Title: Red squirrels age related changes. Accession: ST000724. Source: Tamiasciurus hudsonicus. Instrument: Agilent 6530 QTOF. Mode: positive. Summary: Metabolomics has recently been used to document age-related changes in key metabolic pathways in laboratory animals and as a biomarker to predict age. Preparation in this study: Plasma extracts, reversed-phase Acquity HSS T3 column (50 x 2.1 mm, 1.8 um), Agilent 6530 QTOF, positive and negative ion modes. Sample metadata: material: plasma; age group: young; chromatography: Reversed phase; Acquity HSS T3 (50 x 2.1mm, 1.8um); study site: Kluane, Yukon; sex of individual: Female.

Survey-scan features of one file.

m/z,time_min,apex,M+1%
537.310,22.35,3.6e3,-
528.322,22.35,8.2e3,-
787.983,22.35,6.5e3,84
476.276,22.35,6.5e3,28
549.807,22.35,4.4e3,-
796.971,22.35,3.2e3,90
800.990,22.35,3.2e3,103
292.655,22.36,1.7e4,35
540.321,22.36,1.7e4,53
549.329,22.36,7.4e3,-
301.642,22.36,5.7e3,40
297.147,22.36,5.7e3,-
277.633,22.36,3.5e3,-
503.298,22.36,3.5e3,-
507.313,22.36,3.3e3,-
812.990,22.36,3.0e3,87
484.435,22.37,9.4e3,34
526.296,22.37,9.2e3,-
276.634,22.37,7.7e3,-
535.343,22.37,3.2e3,-
275.636,22.37,2.8e3,34
84.960,22.38,1.3e4,-
534.351,22.38,1.1e4,-
99.969,22.38,5.9e3,-
335.256,22.38,5.8e3,-
341.269,22.38,5.5e3,-
462.299,22.38,4.4e3,37
141.961,22.38,4.2e3,-
411.322,22.38,3.4e3,-
299.258,22.38,3.2e3,-
295.262,22.38,3.1e3,-
580.294,22.38,3.1e3,-
143.959,22.39,1.7e4,-
184.986,22.39,1.3e4,9
385.293,22.39,1.3e4,21
521.342,22.39,1.1e4,-
304.654,22.39,1.0e4,-
145.955,22.39,6.5e3,-
309.243,22.39,6.0e3,-
140.995,22.39,5.3e3,-
553.326,22.39,4.9e3,58
141.959,22.39,4.8e3,-
269.244,22.39,4.3e3,-
556.335,22.39,3.8e3,-
561.313,22.39,3.4e3,59
487.350,22.39,3.1e3,-
168.982,22.39,3.0e3,-
430.309,22.40,9.2e3,-
532.338,22.40,8.9e3,-
565.330,22.40,5.7e3,53
528.822,22.40,5.6e3,-
543.322,22.40,3.6e3,-
562.318,22.40,3.1e3,55
537.808,22.40,3.0e3,101
473.346,22.40,6.1e3,29
288.641,22.40,5.4e3,-
789.492,22.40,3.5e3,-
548.815,22.40,3.2e3,-
289.640,22.41,1.2e4,-
810.988,22.41,9.1e3,78
810.490,22.41,3.0e3,-
354.410,22.44,5.2e3,35
561.398,22.45,4.0e3,-
605.424,22.45,4.4e3,43
959.610,22.46,1.2e4,58
780.978,22.46,7.5e3,42
781.494,22.46,7.2e3,-
551.814,22.46,5.4e3,-
649.446,22.46,4.7e3,30
693.478,22.46,3.6e3,42
737.508,22.46,3.2e3,-
548.810,22.46,3.1e3,-
289.641,22.47,1.6e4,41
536.370,22.47,1.1e4,-
503.297,22.47,1.1e4,-
520.806,22.47,8.7e3,-
290.640,22.47,7.9e3,-
529.795,22.47,3.7e3,-
549.815,22.47,3.0e3,-
288.640,22.48,5.7e3,37
528.323,22.48,5.6e3,-
560.313,22.48,4.6e3,-
606.307,22.48,3.8e3,44
558.351,22.49,4.6e3,-
617.278,22.49,3.9e3,-
267.646,22.49,2.9e3,-
369.186,22.50,9.7e3,26
326.164,22.50,6.1e3,-
674.436,22.50,5.1e3,52
566.333,22.50,4.5e3,-
612.321,22.50,3.6e3,36
728.448,22.50,3.5e3,54
394.761,22.50,3.3e3,64
308.191,22.50,8.7e3,-
267.165,22.50,4.7e3,-
305.661,22.50,4.6e3,-
104.107,22.50,3.6e3,-
795.997,22.50,3.5e3,122
798.998,22.50,3.3e3,105
514.320,22.50,3.0e3,-
438.299,22.51,1.6e4,-
989.678,22.51,7.6e3,-
388.759,22.51,4.1e3,-
460.282,22.51,3.7e3,-
600.326,22.51,2.8e3,-
538.316,22.52,1.3e4,51
283.642,22.52,1.0e4,30
784.001,22.52,9.8e3,70
451.794,22.52,7.7e3,62
539.316,22.52,7.7e3,48
304.156,22.52,7.5e3,34
372.310,22.52,6.5e3,-
789.998,22.52,6.1e3,87
793.001,22.52,6.1e3,91
263.237,22.52,6.0e3,-
787.007,22.52,5.4e3,89
282.642,22.52,3.5e3,53
365.267,22.53,1.8e4,19
251.200,22.53,8.1e3,17
339.289,22.53,4.9e3,-
325.273,22.53,4.3e3,26
540.319,22.53,4.1e3,64
605.282,22.53,4.0e3,-
991.706,22.54,1.0e4,-
490.293,22.54,7.7e3,-
256.263,22.54,6.3e3,-
924.625,22.54,3.1e3,51
391.330,22.55,8.9e3,-
369.347,22.55,6.4e3,-
413.767,22.55,5.5e3,55
557.325,22.55,3.8e3,-
333.242,22.55,3.6e3,-
515.332,22.55,3.4e3,56
415.282,22.55,1.1e4,26
260.657,22.55,6.2e3,-
393.302,22.55,6.0e3,30
554.341,22.55,5.0e3,-
416.284,22.55,3.3e3,-
440.314,22.56,1.1e4,36
567.343,22.56,9.9e3,53
351.258,22.56,8.6e3,-
145.954,22.56,8.3e3,12
302.649,22.56,8.1e3,40
432.774,22.56,5.8e3,-
168.981,22.56,5.7e3,-
433.287,22.56,4.8e3,-
349.271,22.56,4.2e3,-
568.339,22.56,4.1e3,-
303.648,22.56,4.0e3,-
301.649,22.56,3.6e3,-
399.769,22.56,3.1e3,-
643.297,22.56,3.0e3,-
462.301,22.56,2.8e3,-
554.833,22.56,2.8e3,-
335.152,22.57,1.8e4,19
184.985,22.57,1.6e4,-
317.179,22.57,1.4e4,17
253.217,22.57,1.3e4,17
507.332,22.57,8.4e3,-
140.995,22.57,6.1e3,-
311.260,22.57,4.4e3,-
159.094,22.57,4.0e3,-
301.210,22.57,3.1e3,-
333.153,22.57,3.0e3,-
555.340,22.58,7.2e3,-
420.776,22.59,1.0e4,-
564.331,22.59,3.9e3,59
619.295,22.60,6.7e3,-
608.329,22.60,4.2e3,58
817.023,22.60,3.7e3,70
626.299,22.60,3.3e3,-
805.024,22.61,1.7e4,93
808.032,22.61,1.6e4,87
290.649,22.61,1.2e4,34
464.315,22.61,1.2e4,28
552.831,22.61,9.5e3,53
311.162,22.61,8.8e3,40
814.014,22.61,7.6e3,90
551.334,22.61,6.2e3,50
291.648,22.61,5.8e3,-
240.100,22.61,4.7e3,-
289.649,22.61,4.7e3,44
813.010,22.61,4.0e3,-
312.161,22.61,3.5e3,-
987.677,22.61,3.0e3,64
550.830,22.61,2.8e3,-
429.336,22.61,6.6e3,34
784.004,22.61,3.1e3,102
504.312,22.62,1.3e4,-
408.775,22.62,6.6e3,17
562.330,22.62,4.3e3,-
494.348,22.62,3.9e3,-
505.323,22.62,3.7e3,-
522.826,22.62,3.7e3,-
415.322,22.63,1.8e4,30
337.272,22.63,1.7e4,23
558.353,22.63,1.5e4,37
650.441,22.63,1.4e4,42
297.279,22.63,1.1e4,23
443.333,22.63,4.8e3,34
797.023,22.63,4.3e3,83
800.034,22.63,4.2e3,97
451.319,22.63,4.2e3,-
544.839,22.63,4.0e3,-
614.343,22.63,3.9e3,-
354.175,22.63,3.1e3,-
452.321,22.63,3.0e3,-
335.257,22.64,1.5e4,-
704.450,22.64,1.2e4,52
437.305,22.64,1.2e4,33
535.349,22.64,1.1e4,65
352.180,22.64,8.7e3,-
672.424,22.64,4.8e3,68
313.275,22.64,4.7e3,-
619.432,22.64,2.9e3,-
142.990,22.64,2.9e3,-
282.279,22.65,1.5e4,24
273.667,22.65,1.4e4,-
84.960,22.65,1.4e4,-
441.207,22.65,1.2e4,28
466.330,22.65,9.1e3,-
168.983,22.65,8.5e3,-
333.244,22.65,8.0e3,-
99.969,22.65,7.6e3,-
186.981,22.65,7.0e3,-
141.959,22.65,5.3e3,-
399.322,22.65,4.9e3,-
424.780,22.65,4.5e3,77
283.653,22.65,3.5e3,-
533.357,22.65,3.5e3,-
599.377,22.65,3.1e3,-
101.964,22.65,3.0e3,-
883.533,22.65,2.9e3,-
538.383,22.66,5.9e3,-
964.659,22.66,5.0e3,77
287.236,22.66,4.9e3,-
463.337,22.66,4.5e3,-
95.085,22.66,3.5e3,-
864.534,22.66,2.9e3,-
730.464,22.66,2.8e3,-
550.386,22.66,1.2e4,-
432.775,22.66,1.1e4,56
257.228,22.66,4.9e3,-
419.312,22.66,3.5e3,-
574.384,22.66,3.3e3,-
807.014,22.66,2.9e3,-
552.830,22.67,1.2e4,53
814.010,22.67,1.0e4,81
808.028,22.67,9.2e3,-
813.511,22.67,3.1e3,-
527.379,22.71,1.7e4,-
289.648,22.72,2.9e3,-
504.308,22.73,1.5e4,28
329.248,22.73,1.1e4,-
553.330,22.73,1.1e4,36
143.959,22.73,7.4e3,-
184.985,22.73,5.5e3,-
784.000,22.73,4.6e3,98
522.820,22.73,4.4e3,-
506.362,22.73,3.7e3,-
813.009,22.73,3.5e3,-
808.030,22.74,1.2e4,93
433.781,22.74,1.0e4,-
361.169,22.74,6.5e3,-
807.012,22.74,3.2e3,95
873.042,22.74,2.8e3,62
619.295,22.75,1.1e4,49
339.288,22.75,1.1e4,15
459.809,22.75,8.2e3,52
335.254,22.75,7.5e3,-
374.326,22.75,6.0e3,-
897.540,22.75,5.6e3,88
627.469,22.75,5.5e3,-
919.552,22.75,5.4e3,95
876.028,22.75,4.6e3,68
941.569,22.75,4.4e3,110
964.078,22.75,4.3e3,-
343.193,22.75,3.8e3,-
985.599,22.75,3.6e3,103
651.324,22.75,3.3e3,-
287.238,22.75,3.2e3,-
694.453,22.75,2.9e3,-
614.347,22.76,8.7e3,-
853.519,22.76,6.8e3,68
842.553,22.76,5.9e3,55
104.107,22.76,5.2e3,-
818.030,22.76,4.7e3,96
860.530,22.76,4.6e3,69
385.272,22.76,4.5e3,-
693.459,22.76,4.5e3,-
676.461,22.76,4.2e3,-
832.007,22.76,4.0e3,-
534.391,22.76,3.7e3,-
787.477,22.76,3.3e3,83
829.020,22.76,3.0e3,84
608.324,22.76,3.0e3,-
556.365,22.76,1.4e4,36
263.237,22.76,9.3e3,22
556.853,22.76,6.9e3,-
532.349,22.76,6.6e3,40
848.573,22.76,6.5e3,56
521.344,22.76,5.8e3,-
588.344,22.76,5.7e3,-
698.438,22.76,5.1e3,-
570.358,22.76,4.4e3,48
605.315,22.76,3.6e3,-
809.996,22.76,3.6e3,-
568.344,22.76,3.4e3,-
856.564,22.76,3.2e3,53
886.543,22.76,3.2e3,72
718.460,22.76,3.0e3,71
389.270,22.77,1.6e4,27
309.241,22.77,7.9e3,-
271.242,22.77,5.8e3,-
569.361,22.77,5.7e3,-
566.329,22.77,5.3e3,52
868.567,22.77,5.0e3,51
645.313,22.77,3.9e3,56
435.300,22.77,3.9e3,-
610.407,22.77,3.9e3,63
363.189,22.77,3.8e3,-
874.578,22.77,3.5e3,-
630.327,22.77,3.4e3,-
883.529,22.77,3.1e3,-
605.320,22.77,2.9e3,-
600.429,22.78,1.5e4,31
622.388,22.78,1.1e4,-
362.191,22.78,1.1e4,-
376.172,22.78,7.8e3,41
434.790,22.78,7.0e3,-
623.404,22.78,5.7e3,-
330.165,22.78,5.6e3,-
294.672,22.78,5.4e3,-
334.173,22.78,3.2e3,-
605.436,22.78,3.1e3,-
360.222,22.78,3.0e3,-
884.532,22.78,2.9e3,63
606.315,22.78,2.8e3,-
335.167,22.79,1.0e4,27
477.356,22.79,6.0e3,-
341.164,22.79,4.1e3,-
365.201,22.79,3.8e3,-
365.270,22.79,3.8e3,-
317.231,22.79,3.3e3,-
463.337,22.79,3.0e3,-
360.217,22.79,3.0e3,-
316.230,22.80,1.1e4,27
323.256,22.80,5.1e3,-
702.436,22.80,3.9e3,51
180.614,22.80,3.6e3,-
413.323,22.81,1.4e4,29
325.213,22.81,1.3e4,-
677.478,22.81,1.2e4,43
721.506,22.81,1.0e4,42
366.194,22.81,1.0e4,32
765.528,22.81,6.9e3,50
584.471,22.81,5.9e3,-
809.557,22.81,5.2e3,-
672.521,22.81,4.4e3,-
504.319,22.81,4.2e3,-
326.223,22.81,3.3e3,-
501.376,22.81,1.7e4,34
589.429,22.81,1.7e4,38
633.457,22.81,1.5e4,42
628.495,22.81,5.6e3,-
817.671,22.81,3.7e3,-
408.312,22.82,7.6e3,-
392.763,22.82,3.0e3,-
393.297,22.83,1.7e4,26
489.326,22.83,9.5e3,-
252.642,22.83,6.2e3,-
273.663,22.83,2.9e3,-
84.960,22.84,1.8e4,-
99.969,22.84,1.1e4,-
428.791,22.84,3.9e3,-
429.298,22.84,3.6e3,-
116.986,22.84,3.3e3,-
387.184,22.84,3.0e3,-
288.670,22.85,1.5e4,-
145.954,22.85,1.4e4,-
140.995,22.85,9.5e3,-
453.334,22.85,9.1e3,44
141.960,22.85,7.2e3,-
101.965,22.85,4.4e3,-
557.358,22.85,4.2e3,-
633.311,22.85,4.2e3,-
142.990,22.85,4.0e3,-
373.309,22.85,3.1e3,-
443.314,22.86,9.9e3,28
377.301,22.86,7.2e3,26
350.300,22.86,3.5e3,-
628.362,22.86,3.0e3,-
598.386,22.87,8.2e3,-
274.672,22.87,5.2e3,-
253.649,22.87,3.6e3,-
614.334,22.87,3.0e3,-
455.325,22.87,2.9e3,-
700.453,22.88,1.8e4,44
393.219,22.88,8.6e3,28
356.190,22.88,8.3e3,-
